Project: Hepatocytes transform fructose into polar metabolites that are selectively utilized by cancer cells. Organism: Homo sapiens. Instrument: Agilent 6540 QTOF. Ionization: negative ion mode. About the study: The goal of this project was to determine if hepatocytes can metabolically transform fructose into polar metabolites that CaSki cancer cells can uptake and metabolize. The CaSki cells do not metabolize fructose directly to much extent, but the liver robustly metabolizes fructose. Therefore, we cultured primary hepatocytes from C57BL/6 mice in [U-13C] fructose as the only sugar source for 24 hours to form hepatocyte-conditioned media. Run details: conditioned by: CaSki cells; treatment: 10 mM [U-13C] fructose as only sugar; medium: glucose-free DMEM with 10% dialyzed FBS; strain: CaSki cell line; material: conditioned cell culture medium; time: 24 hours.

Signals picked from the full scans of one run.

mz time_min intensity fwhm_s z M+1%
852.735 21.34 6.3e2 17 - -
1120.968 21.34 5.8e2 7 - -
873.384 21.35 1.8e3 57 - -
860.053 21.35 1.7e3 54 - -
166.059 21.35 9.8e2 8 - -
732.427 21.35 9.0e2 7 - -
61.058 21.35 8.4e2 17 - -
269.955 21.35 7.2e2 9 - -
446.853 21.35 6.3e2 15 - -
754.748 21.35 5.8e2 12 - -
838.062 21.37 1.7e3 71 - -
454.356 21.37 7.9e2 20 - -
428.843 21.37 7.4e2 15 - -
719.439 21.37 6.7e2 9 - -
767.748 21.37 6.3e2 6 - -
1162.634 21.37 6.1e2 21 - -
230.984 21.39 1.4e3 4 - -
426.851 21.39 1.0e3 8 - -
707.774 21.39 9.3e2 53 - -
1014.999 21.39 8.4e2 9 - -
194.871 21.39 8.0e2 23 - -
910.714 21.39 7.1e2 14 - -
490.969 21.39 6.8e2 11 - -
655.303 21.39 6.4e2 14 - -
1098.664 21.40 1.2e3 46 - -
548.831 21.40 1.2e3 8 - -
838.401 21.40 8.4e2 48 - -
951.703 21.40 8.2e2 12 - -
1016.687 21.40 7.5e2 41 - -
803.066 21.40 7.4e2 7 - -
1118.656 21.40 6.1e2 14 - -
1098.668 21.42 1.1e3 30 - -
1078.645 21.42 6.6e2 21 - -
444.976 21.44 8.5e2 25 - -
1004.688 21.44 6.3e2 9 - -
187.958 21.44 6.1e2 8 - -
909.366 21.44 6.0e2 10 - -
919.705 21.44 5.6e2 14 - -
966.018 21.45 1.4e3 46 - -
792.248 21.45 1.4e3 44 - -
343.897 21.45 1.1e3 18 - -
633.797 21.45 1.0e3 6 - -
767.418 21.47 1.8e3 74 - -
256.240 21.47 1.3e3 78 - -
548.839 21.47 1.1e3 14 - -
346.875 21.47 1.0e3 62 - -
364.877 21.47 9.6e2 9 - -
330.908 21.47 9.4e2 24 - -
1050.005 21.47 8.5e2 13 - -
269.958 21.47 8.0e2 16 - -
732.431 21.47 7.8e2 19 - -
1015.327 21.47 7.2e2 11 - -
1099.659 21.47 6.5e2 18 - -
368.038 21.49 1.4e3 14 - -
931.196 21.49 1.2e3 9 - -
951.195 21.49 9.2e2 10 - -
909.023 21.49 7.1e2 12 - -
1248.860 21.49 5.5e2 11 - -
825.049 21.50 1.6e3 29 - -
1076.659 21.50 8.2e2 38 - -
59.002 21.50 7.5e2 30 - -
873.718 21.50 7.4e2 30 - -
923.370 21.50 7.2e2 5 - -
931.018 21.52 1.1e3 22 - -
792.748 21.52 1.1e3 18 - -
343.902 21.52 9.8e2 23 - -
838.388 21.52 8.4e2 8 - -
1226.608 21.52 7.9e2 26 - -
150.096 21.52 7.2e2 6 - -
1222.620 21.52 6.5e2 9 - -
186.977 21.54 1.0e3 13 - -
1182.626 21.54 8.4e2 20 - -
898.715 21.54 7.9e2 17 - -
966.675 21.54 6.7e2 15 - -
1004.178 21.54 5.6e2 8 - -
895.376 21.55 1.7e3 80 - -
348.036 21.55 1.6e3 12 - -
878.716 21.55 7.5e2 14 - -
428.843 21.55 7.3e2 23 - -
790.072 21.57 6.7e2 6 - -
1016.680 21.57 6.6e2 5 - -
1072.310 21.57 5.9e2 8 - -
364.885 21.59 1.1e3 16 - -
1213.277 21.59 6.8e2 9 - -
1002.002 21.59 5.5e2 9 - -
340.899 21.60 6.3e2 12 - -
966.351 21.60 6.3e2 11 - -
1162.639 21.60 6.3e2 16 - -
1037.152 21.62 1.1e3 21 - -
61.992 21.62 9.5e2 60 - -
196.944 21.62 8.4e2 10 - -
1301.574 21.62 6.8e2 43 - -
449.865 21.62 6.7e2 14 - -
984.694 21.62 6.0e2 7 - -
1109.646 21.64 8.0e2 76 - -
430.846 21.64 7.4e2 11 - -
163.067 21.64 6.9e2 6 - -
185.973 21.65 1.5e3 9 - -
878.222 21.65 1.1e3 21 - -
107.934 21.65 9.8e2 6 - -
258.918 21.65 8.1e2 17 - -
951.183 21.65 7.0e2 13 - -
895.382 21.67 1.2e3 19 - -
230.982 21.67 1.1e3 21 - -
910.716 21.67 6.9e2 5 - -
720.770 21.67 5.5e2 10 - -
1056.652 21.69 1.3e3 11 - -
1076.673 21.69 7.2e2 11 - -
163.995 21.69 5.7e2 8 - -
123.972 21.70 1.9e3 7 - -
256.237 21.70 1.3e3 11 - -
186.973 21.70 1.1e3 22 - -
866.717 21.70 7.9e2 14 - -
449.862 21.70 6.4e2 12 - -
134.974 21.72 8.6e2 14 - -
792.760 21.72 8.3e2 15 - -
203.992 21.72 7.4e2 6 - -
1014.993 21.72 7.0e2 8 - -
185.975 21.74 1.6e3 26 - -
633.795 21.74 9.3e2 17 - -
1071.989 21.74 8.6e2 8 - -
325.192 21.74 7.6e2 7 - -
1162.615 21.74 7.2e2 5 - -
328.904 21.75 1.0e3 7 - -
1222.605 21.75 7.4e2 18 - -
895.714 21.75 6.2e2 15 - -
1085.317 21.77 1.0e3 43 - -
860.383 21.77 7.3e2 7 3 103
393.864 21.77 5.9e2 8 - -
590.821 21.77 5.8e2 17 - -
1258.595 21.77 5.4e2 7 - -
825.388 21.79 1.1e3 10 - -
59.000 21.79 6.4e2 16 - -
838.411 21.79 5.5e2 10 - -
562.873 21.80 1.5e3 10 - -
792.255 21.80 1.2e3 10 - -
1182.618 21.80 7.6e2 17 - -
227.204 21.80 6.5e2 9 - -
163.998 21.80 6.0e2 4 - -
1090.139 21.80 5.5e2 12 - -
666.794 21.82 1.1e3 14 - -
364.879 21.82 9.7e2 10 - -
1037.169 21.82 9.0e2 13 - -
280.985 21.82 8.2e2 14 - -
1037.332 21.82 6.9e2 6 - -
838.056 21.84 1.2e3 7 - -
1016.673 21.84 6.3e2 6 - -
204.918 21.85 7.6e2 9 - -
364.885 21.87 7.2e2 5 - -
866.732 21.87 7.2e2 10 - -
746.747 21.87 6.3e2 5 - -
860.396 21.89 7.5e2 5 - -
